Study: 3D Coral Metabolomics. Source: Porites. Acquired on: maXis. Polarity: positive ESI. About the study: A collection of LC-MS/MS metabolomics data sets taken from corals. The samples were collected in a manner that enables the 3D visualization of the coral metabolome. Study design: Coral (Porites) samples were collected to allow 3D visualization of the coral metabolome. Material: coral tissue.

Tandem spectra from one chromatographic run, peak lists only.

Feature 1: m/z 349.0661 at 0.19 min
82.9158 17
94.0377 10
107.0376 10
112.8533 15
122.0516 12
140.0164 42
147.0380 15
159.0099 14
164.0582 100
164.8582 34
165.0587 15
280.0356 11
290.0387 37
349.0635 53

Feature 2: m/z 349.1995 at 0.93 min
114.0289 9
122.0977 13
131.0910 8
132.0669 9
132.0989 8
147.1001 10
162.1019 10
164.1201 100
187.1072 7
198.0957 9
290.1525 16
304.9868 8
307.1727 8
349.2021 24

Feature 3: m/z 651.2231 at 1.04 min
138.0520 12
316.1683 10
317.0066 10
317.0703 10
318.9100 12
319.9261 10
337.1047 100
338.1154 12
338.1477 10
349.2471 10
457.9431 10
458.3559 11
561.2087 9
576.9116 11

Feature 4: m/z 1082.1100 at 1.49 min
115.0542 10
117.0608 15
143.0716 9
144.0833 100
145.0847 28
157.0797 10
161.1100 34
161.1516 13
162.1347 15
527.1990 10
573.7379 9
674.8974 14
881.4551 14
922.0068 16

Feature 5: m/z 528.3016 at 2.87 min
106.0542 19
116.0728 15
130.0506 15
147.0264 15
189.0918 18
199.1817 20
219.1201 17
244.0462 15
257.0907 19
264.1375 16
273.0833 16
302.1366 100
303.1422 37
391.6985 16

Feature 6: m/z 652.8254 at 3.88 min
187.1099 16
227.1030 20
245.0752 19
263.0898 16
337.1074 67
338.1111 26
357.2119 15
359.1918 27
360.1401 100
374.1732 25
526.4282 16
553.3475 15
571.3428 23
649.3445 21

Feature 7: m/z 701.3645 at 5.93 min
151.1452 9
223.0631 8
291.1607 11
337.1100 29
342.1842 8
359.2120 10
383.2284 9
387.2252 10
389.2331 25
391.2379 10
397.0358 8
537.3067 7
585.3329 8
701.3683 100

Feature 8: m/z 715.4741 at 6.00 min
213.1181 11
301.1365 11
337.1025 14
345.2025 36
346.2026 14
347.2229 12
349.2009 100
350.2084 12
363.2089 10
387.2130 11
389.2347 29
390.2285 15
390.2646 17
391.2361 15

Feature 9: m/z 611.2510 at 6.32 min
177.1317 10
216.1351 9
228.0846 10
372.2214 9
407.2322 8
508.2484 9
552.2360 60
553.2383 12
560.8133 8
566.2466 9
568.2689 10
568.2859 11
609.3412 8
611.2492 100

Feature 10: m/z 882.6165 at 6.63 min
104.1083 13
123.1027 9
242.1091 7
380.0081 7
388.3850 8
411.3134 7
439.8298 8
446.2723 9
504.3406 100
504.4432 7
505.3509 25
559.2791 7
562.3002 10
578.4083 7

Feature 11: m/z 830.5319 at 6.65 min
86.1001 16
104.1073 15
136.0645 15
221.1166 14
233.1163 15
371.1671 28
417.2602 18
418.2666 14
433.2535 25
433.2953 29
435.2666 18
445.2697 31
504.3407 100
505.3468 29

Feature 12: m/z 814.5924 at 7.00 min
155.0094 14
197.1327 9
295.3239 8
312.3281 10
349.2751 100
350.2737 26
371.2532 16
447.3051 16
448.3201 13
466.3306 60
466.4218 9
467.1433 10
467.3346 35
468.3413 16
